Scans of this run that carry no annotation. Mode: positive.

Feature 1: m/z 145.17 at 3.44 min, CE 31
SMALL: m/z 86.09,99.09,103.07
LARGE: m/z 85.11,127.05

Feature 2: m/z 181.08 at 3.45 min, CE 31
SMALL: m/z 136.11,149.07,160.97,162.01,163.04
LARGE: m/z 133.10,134.09,135.11

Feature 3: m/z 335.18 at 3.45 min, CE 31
LARGE: m/z 318.11,326.64

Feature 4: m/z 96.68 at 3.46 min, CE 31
MEDIUM: m/z 55.11
LARGE: m/z 69.22,79.06

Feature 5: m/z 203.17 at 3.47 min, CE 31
SMALL: m/z 100.17,114.02,119.23,138.22,143.10,144.03,157.37,161.19,167.95,170.19,174.29,184.38,186.08
MEDIUM: m/z 156.17,160.21,185.12
LARGE: m/z 159.11

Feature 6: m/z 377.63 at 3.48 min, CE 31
MEDIUM: m/z 242.11,270.27,318.27,330.27,345.67,361.34,362.29
LARGE: m/z 243.20,268.24,269.36,319.24,331.37,332.46,333.34,334.18,358.37,359.22,360.23

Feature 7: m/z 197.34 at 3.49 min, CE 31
SMALL: m/z 119.14,134.20,138.09,154.18,156.21,165.09,169.22,170.22
MEDIUM: m/z 152.07,163.05,164.12,166.21,168.16,178.15,179.13,181.14
LARGE: m/z 124.02,180.09

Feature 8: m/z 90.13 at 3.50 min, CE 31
SMALL: m/z 59.63,73.29
MEDIUM: m/z 61.19
LARGE: m/z 62.04,72.09

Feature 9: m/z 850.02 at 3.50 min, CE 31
MEDIUM: m/z 742.82,746.16,753.14,760.51,773.27,776.56,783.80,809.64,814.85,834.29,837.94
LARGE: m/z 631.60,723.62,752.09,775.82,784.83,785.43,832.28

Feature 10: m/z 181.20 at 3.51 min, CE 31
SMALL: m/z 132.30,136.08,148.97,160.97,162.03
MEDIUM: m/z 135.11
LARGE: m/z 133.13,134.09

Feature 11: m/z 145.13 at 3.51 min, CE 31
SMALL: m/z 86.11,99.08,103.08
LARGE: m/z 85.11,127.04

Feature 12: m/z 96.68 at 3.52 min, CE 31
SMALL: m/z 57.31
MEDIUM: m/z 55.12,68.52,78.09
LARGE: m/z 69.15,79.11

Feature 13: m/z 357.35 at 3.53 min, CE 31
LARGE: m/z 340.23,348.64

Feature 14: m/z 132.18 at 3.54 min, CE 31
LARGE: m/z 86.13

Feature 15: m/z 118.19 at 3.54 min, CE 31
SMALL: m/z 100.05
LARGE: m/z 72.09

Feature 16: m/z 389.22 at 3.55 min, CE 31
SMALL: m/z 324.47,326.24,342.26,344.28
MEDIUM: m/z 312.40,314.32,343.20,370.38,372.22
LARGE: m/z 313.22,325.28,371.25

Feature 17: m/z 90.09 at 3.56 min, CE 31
SMALL: m/z 90.07
MEDIUM: m/z 60.97
LARGE: m/z 61.95,72.12

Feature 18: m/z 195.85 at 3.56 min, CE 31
SMALL: m/z 89.15,133.16,135.10,137.12,138.16,150.10,151.04,153.05,154.05,167.14,168.20,177.04,179.01
MEDIUM: m/z 178.08
LARGE: m/z 163.89

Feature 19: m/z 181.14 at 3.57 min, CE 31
SMALL: m/z 132.21,148.95,162.02,163.05
MEDIUM: m/z 135.12
LARGE: m/z 133.16,134.17

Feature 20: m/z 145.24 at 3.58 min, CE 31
SMALL: m/z 86.21,103.10
MEDIUM: m/z 127.03
LARGE: m/z 85.23

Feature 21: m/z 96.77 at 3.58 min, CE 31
MEDIUM: m/z 55.19,66.20
LARGE: m/z 69.11,78.95

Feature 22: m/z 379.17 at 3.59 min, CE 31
SMALL: m/z 273.52,362.75
LARGE: m/z 362.13,370.64

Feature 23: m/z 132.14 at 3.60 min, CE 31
LARGE: m/z 86.13

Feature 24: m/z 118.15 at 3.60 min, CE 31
LARGE: m/z 72.08

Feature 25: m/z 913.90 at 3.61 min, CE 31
MEDIUM: m/z 630.42,763.11,836.64,850.29,874.00,903.38
LARGE: m/z 629.06,839.94,845.01,845.94,861.83,877.17,882.51,891.15,894.68,895.40,900.36,901.31

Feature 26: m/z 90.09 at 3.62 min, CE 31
SMALL: m/z 57.05,58.45,73.20
MEDIUM: m/z 60.75
LARGE: m/z 61.81,72.07

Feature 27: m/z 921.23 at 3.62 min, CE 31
SMALL: m/z 786.49,813.96,846.89,854.89,881.96,901.74,902.65,904.21,910.75
MEDIUM: m/z 500.21,823.88,891.88,909.84
LARGE: m/z 785.68,823.22,852.95,853.61,891.09

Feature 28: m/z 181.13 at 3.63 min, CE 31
SMALL: m/z 132.15,148.99,160.96,162.00,163.02
MEDIUM: m/z 135.12
LARGE: m/z 133.15,134.12

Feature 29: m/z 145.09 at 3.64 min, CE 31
SMALL: m/z 86.11,99.06,103.12
LARGE: m/z 85.11,127.07

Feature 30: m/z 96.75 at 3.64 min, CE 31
SMALL: m/z 68.19
MEDIUM: m/z 69.96,78.25
LARGE: m/z 55.21,69.17,79.15

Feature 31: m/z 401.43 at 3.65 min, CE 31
SMALL: m/z 251.52,273.66,295.54
LARGE: m/z 384.27,392.69

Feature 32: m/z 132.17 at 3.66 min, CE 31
LARGE: m/z 86.08

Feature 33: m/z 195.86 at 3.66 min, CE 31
SMALL: m/z 133.09,149.08,151.11,154.11,168.10,177.08,179.11
MEDIUM: m/z 178.07
LARGE: m/z 163.93

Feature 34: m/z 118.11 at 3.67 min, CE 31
SMALL: m/z 100.12
LARGE: m/z 72.06

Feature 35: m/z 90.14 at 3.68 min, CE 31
SMALL: m/z 57.23,59.09,61.27,72.91
MEDIUM: m/z 60.60
LARGE: m/z 61.98,72.07

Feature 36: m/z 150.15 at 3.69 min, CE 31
SMALL: m/z 104.15,129.98
MEDIUM: m/z 121.09,122.16,150.15
LARGE: m/z 107.10,123.18,131.11,132.09,133.15

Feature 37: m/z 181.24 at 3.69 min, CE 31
SMALL: m/z 136.10,149.04,160.98,161.98,163.08
LARGE: m/z 133.07,134.15,135.14

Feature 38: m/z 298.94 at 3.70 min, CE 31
SMALL: m/z 149.25,212.02,280.12
LARGE: m/z 150.09

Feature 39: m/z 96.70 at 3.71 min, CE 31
MEDIUM: m/z 68.46
LARGE: m/z 55.26,69.11,79.10

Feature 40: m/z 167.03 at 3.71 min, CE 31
SMALL: m/z 123.08,138.06,139.09,148.06
MEDIUM: m/z 121.11,134.93,149.04,150.10
LARGE: m/z 120.07

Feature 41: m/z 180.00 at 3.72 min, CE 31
SMALL: m/z 119.09,121.08,135.13,151.05,152.18
MEDIUM: m/z 132.18,162.24
LARGE: m/z 133.14,134.13,161.08,163.08

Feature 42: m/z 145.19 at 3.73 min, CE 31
SMALL: m/z 86.08,99.13,103.20
LARGE: m/z 85.12,127.08

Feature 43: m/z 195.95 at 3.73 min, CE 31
SMALL: m/z 133.09,134.18,137.15,149.16,150.14,151.09,153.10,154.15,161.21,167.05
MEDIUM: m/z 177.26,178.06
LARGE: m/z 163.91,179.18

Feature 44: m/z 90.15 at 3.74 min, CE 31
SMALL: m/z 59.50,60.52,73.09,90.11
LARGE: m/z 61.52,62.14,72.11

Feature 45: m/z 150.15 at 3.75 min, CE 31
SMALL: m/z 93.17,103.21,105.00,109.19,119.98,148.33
MEDIUM: m/z 104.18,107.20,121.12,122.20,130.12,150.12
LARGE: m/z 123.19,131.11,132.08,133.15

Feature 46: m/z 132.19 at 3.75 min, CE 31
LARGE: m/z 86.14

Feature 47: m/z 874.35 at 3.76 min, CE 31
SMALL: m/z 654.63,744.80,783.34,791.33,792.39
MEDIUM: m/z 655.51,687.98,693.71,736.73,824.47,828.15,856.39
LARGE: m/z 687.34,731.43,745.44,754.59,755.24,855.31

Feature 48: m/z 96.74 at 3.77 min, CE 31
MEDIUM: m/z 53.26,81.00
LARGE: m/z 55.06,69.20,79.12

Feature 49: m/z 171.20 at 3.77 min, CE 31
SMALL: m/z 153.07
MEDIUM: m/z 72.08
LARGE: m/z 89.11

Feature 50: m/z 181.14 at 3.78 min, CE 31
SMALL: m/z 132.33,160.97,162.03,163.12
MEDIUM: m/z 135.13,149.01
LARGE: m/z 133.17,134.12

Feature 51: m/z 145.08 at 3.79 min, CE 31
SMALL: m/z 86.12,99.19,103.12
LARGE: m/z 85.09,127.02

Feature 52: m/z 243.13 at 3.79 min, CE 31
SMALL: m/z 201.11,217.14,226.99
MEDIUM: m/z 173.11,199.09,216.09,225.92,243.07
LARGE: m/z 172.08,198.07,200.10

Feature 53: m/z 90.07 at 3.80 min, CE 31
SMALL: m/z 60.06,73.18,89.99
MEDIUM: m/z 61.18
LARGE: m/z 61.89,72.01

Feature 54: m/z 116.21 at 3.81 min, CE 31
SMALL: m/z 84.06
LARGE: m/z 70.08

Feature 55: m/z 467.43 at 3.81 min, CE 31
SMALL: m/z 177.09,221.11,229.55,243.32,251.58,273.44,295.52,317.48,339.56,361.50,414.70,436.82
LARGE: m/z 450.30,458.74

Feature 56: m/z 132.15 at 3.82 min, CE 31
LARGE: m/z 86.11

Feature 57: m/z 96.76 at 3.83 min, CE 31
SMALL: m/z 53.45,66.99
MEDIUM: m/z 55.05,79.31
LARGE: m/z 69.02

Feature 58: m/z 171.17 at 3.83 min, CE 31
SMALL: m/z 124.09,125.14,135.08,153.10
MEDIUM: m/z 72.14
LARGE: m/z 89.09

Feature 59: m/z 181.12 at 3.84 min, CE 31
SMALL: m/z 132.33,161.13,162.09,163.06
MEDIUM: m/z 135.12,148.98
LARGE: m/z 133.16,134.13

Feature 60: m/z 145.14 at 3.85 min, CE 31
SMALL: m/z 86.17,99.18,103.11
LARGE: m/z 85.13,127.08

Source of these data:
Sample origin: Rattus norvegicus
Acquired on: Thermo Q Exactive Orbitrap
Method: positive mode, reversed phase C18-PFP
Material: brain tissue
Sample: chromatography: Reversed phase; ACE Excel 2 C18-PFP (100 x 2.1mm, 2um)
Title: Cocaine administration and withdrawal
